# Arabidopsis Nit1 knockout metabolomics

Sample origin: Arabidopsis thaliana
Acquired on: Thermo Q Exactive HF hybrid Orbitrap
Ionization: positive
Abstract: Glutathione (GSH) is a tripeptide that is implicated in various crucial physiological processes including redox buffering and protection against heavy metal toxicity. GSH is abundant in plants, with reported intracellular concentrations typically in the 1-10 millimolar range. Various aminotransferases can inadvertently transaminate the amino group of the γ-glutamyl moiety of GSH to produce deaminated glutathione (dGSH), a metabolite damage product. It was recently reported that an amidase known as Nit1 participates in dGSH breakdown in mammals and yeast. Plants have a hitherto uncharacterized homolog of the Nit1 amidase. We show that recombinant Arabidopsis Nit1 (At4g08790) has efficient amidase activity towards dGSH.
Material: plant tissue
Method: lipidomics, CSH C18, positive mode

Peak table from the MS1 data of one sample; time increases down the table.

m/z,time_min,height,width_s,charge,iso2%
490.2839,3.15,4.4e5,4,-,-
754.4669,3.15,3.5e5,1,-,-
1077.5768,3.16,5.6e5,2,3,-
786.5287,3.16,5.2e5,3,1,-
481.2481,3.16,4.2e5,4,-,-
405.3194,3.16,3.5e5,2,-,-
214.1056,3.16,4.6e5,30,-,-
819.5969,3.17,3.5e6,3,1,13
444.3688,3.17,3.5e6,3,-,-
445.3689,3.17,3.3e6,2,1,-
463.3788,3.17,2.8e6,2,1,-
489.2806,3.17,1.8e6,4,-,-
783.4667,3.17,1.5e6,3,1,-
1156.3338,3.17,9.7e5,2,-,-
1157.0018,3.17,9.2e5,2,-,-
127.7018,3.17,9.1e5,2,-,-
826.5605,3.17,9.0e5,3,1,-
127.6647,3.17,8.2e5,2,-,-
778.5111,3.17,7.8e5,2,1,-
527.3377,3.17,6.4e5,3,-,-
480.4056,3.17,6.3e5,2,-,-
127.7390,3.17,5.5e5,2,-,-
480.2553,3.17,4.6e5,4,-,-
127.7048,3.17,3.3e5,2,-,-
427.3575,3.17,3.1e5,2,-,-
1156.6673,3.18,9.1e5,2,-,-
844.4968,3.18,6.9e5,2,1,-
848.4782,3.18,4.7e5,9,-,-
655.4193,3.18,3.4e5,2,-,-
650.4638,3.19,1.2e6,2,1,-
826.5217,3.19,1.2e6,2,1,-
131.1626,3.19,1.0e6,25,-,-
567.4418,3.19,4.5e5,2,-,-
236.0740,3.19,9.5e5,28,-,-
216.0947,3.19,8.3e5,18,-,-
159.0305,3.19,7.1e5,27,-,-
214.1090,3.19,3.5e5,6,-,-
852.5774,3.19,3.5e5,2,-,-
443.2690,3.19,3.3e5,2,-,-
214.1462,3.19,3.1e5,7,-,-
